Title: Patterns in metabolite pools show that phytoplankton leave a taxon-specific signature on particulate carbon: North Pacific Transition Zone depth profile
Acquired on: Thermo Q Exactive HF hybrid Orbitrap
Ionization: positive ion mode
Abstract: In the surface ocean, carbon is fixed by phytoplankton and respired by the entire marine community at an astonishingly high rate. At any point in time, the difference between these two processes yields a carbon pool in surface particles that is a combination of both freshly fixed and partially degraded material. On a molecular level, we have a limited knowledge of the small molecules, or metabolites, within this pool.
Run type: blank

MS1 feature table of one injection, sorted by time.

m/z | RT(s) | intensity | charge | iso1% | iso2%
546.181 | 746 | 4.4e4 | - | - | -
391.164 | 746 | 3.5e4 | - | - | -
360.150 | 747 | 9.6e4 | - | - | -
635.170 | 747 | 3.4e4 | - | - | -
313.044 | 747 | 3.3e4 | - | - | -
444.271 | 749 | 1.0e5 | - | - | -
167.007 | 749 | 4.2e4 | - | - | -
359.095 | 749 | 3.8e4 | - | - | -
402.104 | 749 | 3.7e4 | - | - | -
176.082 | 749 | 3.1e4 | - | - | -
341.052 | 750 | 1.6e5 | - | - | -
336.096 | 750 | 1.4e5 | - | - | -
63.058 | 750 | 6.7e4 | - | - | -
363.033 | 751 | 1.2e5 | - | - | -
416.217 | 751 | 6.3e4 | - | - | -
437.102 | 751 | 4.9e4 | - | - | -
552.140 | 751 | 3.8e4 | - | - | -
399.128 | 751 | 3.5e4 | - | - | -
588.234 | 752 | 2.3e5 | - | - | -
376.143 | 752 | 1.3e5 | - | - | -
435.105 | 752 | 1.1e5 | - | - | -
165.009 | 752 | 9.3e4 | - | - | -
434.138 | 752 | 6.4e4 | - | - | -
371.187 | 752 | 5.8e4 | - | - | -
461.128 | 752 | 3.6e4 | - | - | -
393.120 | 752 | 3.1e4 | - | - | -
144.066 | 753 | 7.4e4 | - | - | -
574.121 | 753 | 3.5e4 | - | - | -
201.035 | 754 | 8.0e4 | - | - | -
479.126 | 754 | 5.1e4 | - | - | -
532.166 | 754 | 4.4e4 | - | - | -
74.024 | 755 | 4.5e4 | - | - | -
389.097 | 756 | 1.0e5 | - | - | -
88.040 | 756 | 9.9e4 | - | - | -
254.045 | 756 | 6.8e4 | - | - | -
235.000 | 756 | 5.5e4 | - | - | -
327.011 | 756 | 3.3e4 | - | - | -
199.991 | 757 | 9.8e4 | - | - | -
277.103 | 757 | 4.4e4 | - | - | -
235.967 | 757 | 3.3e4 | - | - | -
